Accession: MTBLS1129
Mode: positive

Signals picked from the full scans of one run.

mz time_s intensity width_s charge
435.356 461 1.1e4 3 1
301.075 461 1.1e4 8 -
344.241 461 1.0e4 3 1
161.132 461 1.0e4 3 -
189.163 461 9.5e3 3 -
577.518 461 8.6e3 27 1
179.142 461 8.3e3 3 -
147.116 461 8.2e3 3 -
360.220 461 8.2e3 4 -
808.871 461 7.9e3 2 -
207.173 461 7.9e3 3 -
830.560 461 7.8e3 3 -
193.157 461 7.8e3 3 -
729.582 461 7.6e3 3 -
149.132 461 7.4e3 3 -
133.101 461 7.1e3 2 -
341.161 461 6.9e3 4 -
481.265 461 5.9e3 3 -
135.116 461 5.8e3 3 -
709.372 461 5.5e3 3 -
303.216 461 5.5e3 3 1
165.125 461 5.1e3 3 -
711.537 461 4.8e3 3 -
599.502 461 4.7e3 17 1
753.529 461 4.7e3 5 -
414.270 461 4.5e3 10 -
689.400 461 4.5e3 3 1
629.545 461 4.5e3 29 -
625.518 461 4.4e3 28 1
749.512 461 4.4e3 3 -
606.554 461 4.4e3 16 -
543.479 461 4.2e3 2 -
775.362 461 4.2e3 2 -
91.054 461 4.1e3 3 -
459.284 461 4.1e3 22 -
109.100 461 4.0e3 2 -
121.101 461 3.6e3 3 -
794.575 462 3.1e4 3 -
792.584 462 2.5e4 3 -
335.165 462 2.1e4 4 1
361.234 462 1.8e4 61 1
876.565 462 1.6e4 3 1
741.535 462 1.5e4 3 -
707.372 462 1.4e4 3 -
666.480 462 1.3e4 3 1
639.389 462 1.1e4 3 1
793.560 462 1.1e4 3 -
795.568 462 1.0e4 3 -
818.595 462 8.7e3 3 1
461.188 462 7.5e3 3 -
764.547 462 6.9e3 3 1
163.149 462 6.8e3 3 -
343.787 462 6.5e3 44 -
221.227 462 5.8e3 3 -
854.562 462 5.7e3 3 -
498.451 462 5.4e3 2 -
858.585 462 5.0e3 2 -
105.069 462 4.8e3 3 -
218.151 462 4.7e3 9 -
119.085 462 4.4e3 3 -
941.611 462 4.3e3 2 -
616.468 462 3.8e3 3 -
837.673 462 3.5e3 2 -
623.314 462 3.0e4 16 -
182.961 462 4.6e3 62 -
856.572 462 4.3e3 3 -
473.141 462 4.2e3 3 -
750.531 462 4.0e3 8 -
457.348 462 8.5e3 3 1
645.297 462 7.5e3 17 -
909.533 462 3.9e3 29 -
624.317 463 7.9e3 17 -
538.341 463 7.6e3 27 -
247.241 463 6.7e3 3 -
265.250 463 1.9e4 2 1
379.279 463 3.8e3 3 -
357.299 463 2.2e4 3 1
429.296 463 1.8e4 3 1
406.263 463 7.1e3 41 -
713.443 463 5.3e3 26 -
716.548 463 4.9e3 3 -
407.315 464 1.6e4 3 1
133.062 464 3.9e3 15 -
649.470 464 3.6e3 2 -
353.265 464 1.2e4 3 -
354.282 464 7.0e3 5 -
399.258 464 4.5e3 3 -
415.234 464 1.1e4 3 -
716.556 464 5.6e3 3 -
239.234 464 4.2e3 2 -
205.633 464 4.0e3 3 -
350.258 464 4.0e3 3 -
220.026 464 3.6e3 3 -
672.525 465 7.6e3 3 1
284.910 466 4.2e3 27 -
236.070 466 4.8e3 5 -
774.612 466 3.5e3 12 -
628.500 467 1.0e4 3 1
383.203 467 5.9e3 8 -
893.551 467 5.0e3 11 -
492.345 467 3.9e3 3 -
229.142 467 8.2e3 1 -
210.128 468 1.6e4 3 1
471.334 468 4.2e3 5 -
554.316 468 4.0e3 3 1
584.473 468 1.1e4 3 1
281.212 468 5.8e3 2 -
256.263 468 4.0e3 3 -
515.359 468 3.9e3 17 -
104.106 468 1.0e4 4 -
428.335 468 7.4e3 8 1
427.303 468 7.3e3 67 -
472.360 468 6.3e3 10 -
589.428 468 3.7e3 3 -
553.402 468 1.9e4 4 1
91.008 468 3.7e3 23 -
331.262 469 1.9e4 2 1
375.225 469 1.4e4 3 -
387.181 469 5.3e3 3 -
166.104 469 5.2e3 8 -
513.501 469 8.8e3 3 1
752.525 469 6.7e3 4 -
247.241 469 1.2e4 3 1
540.448 469 1.1e4 4 1
441.251 469 1.0e4 3 1
545.400 469 5.9e3 3 -
540.443 470 1.1e4 4 -
558.352 470 5.1e3 3 -
376.273 470 3.6e3 2 2
536.369 470 1.0e4 3 -
485.471 470 4.4e3 3 -
484.471 471 1.5e4 3 1
496.418 471 8.5e3 3 1
501.375 471 7.8e3 3 1
445.333 471 4.8e3 27 -
414.269 471 3.9e3 6 -
578.415 471 1.0e4 5 1
289.250 471 9.5e3 3 1
345.212 471 6.6e3 3 -
600.397 471 4.9e3 3 -
351.225 471 1.6e4 3 1
494.315 471 8.9e3 27 -
796.592 471 3.9e3 3 -
457.348 472 9.5e3 3 -
772.593 472 6.1e3 5 -
167.987 472 5.0e3 21 -
218.148 472 3.8e3 7 -
452.393 472 3.8e3 3 -
199.187 472 9.7e3 110 -
111.020 472 5.9e3 28 -
371.101 472 1.9e4 2 1
560.128 472 1.8e4 3 -
355.068 472 1.6e4 2 1
354.280 472 6.4e3 3 -
165.989 473 1.3e4 93 -
100.510 473 6.6e3 24 -
539.345 473 4.3e3 4 -
282.277 473 4.3e3 10 -
575.102 473 3.6e3 3 1
100.956 473 7.4e3 26 -
91.505 473 1.7e4 25 -
489.360 474 8.3e3 74 -
709.492 474 5.2e3 24 1
140.996 474 1.5e4 28 -
99.513 474 1.4e4 26 -
752.533 474 7.1e3 12 -
280.095 474 5.2e3 37 -
428.333 475 9.1e3 4 -
186.981 475 6.9e3 31 -
337.103 475 5.0e3 40 -
98.961 475 1.9e4 25 -
162.103 475 3.9e3 45 -
145.954 476 4.6e3 24 -
69.994 476 4.2e3 24 -
220.023 476 3.8e3 8 -
865.517 476 3.6e3 16 -
750.534 476 3.5e3 25 -
359.239 476 6.0e3 22 -
384.311 476 4.5e3 17 -
882.491 476 4.2e3 33 -
220.026 476 3.9e3 4 -
460.270 476 4.3e3 18 -
328.319 477 1.1e4 3 1
472.361 477 8.8e3 7 -
247.167 477 4.3e3 2 -
143.959 477 1.0e4 25 -
428.336 477 9.8e3 9 1
165.112 477 3.9e3 16 -
184.985 478 1.8e4 32 -
166.105 478 7.0e3 18 -
473.300 479 8.0e3 4 1
604.435 479 4.1e3 12 -
538.328 479 3.2e4 4 1
494.586 479 2.0e4 3 -
322.347 479 6.4e3 4 -
667.559 479 6.5e3 3 1
796.518 479 4.8e3 6 -
471.330 479 4.4e3 31 -
125.985 480 2.8e4 1 -
332.331 480 1.6e4 2 -
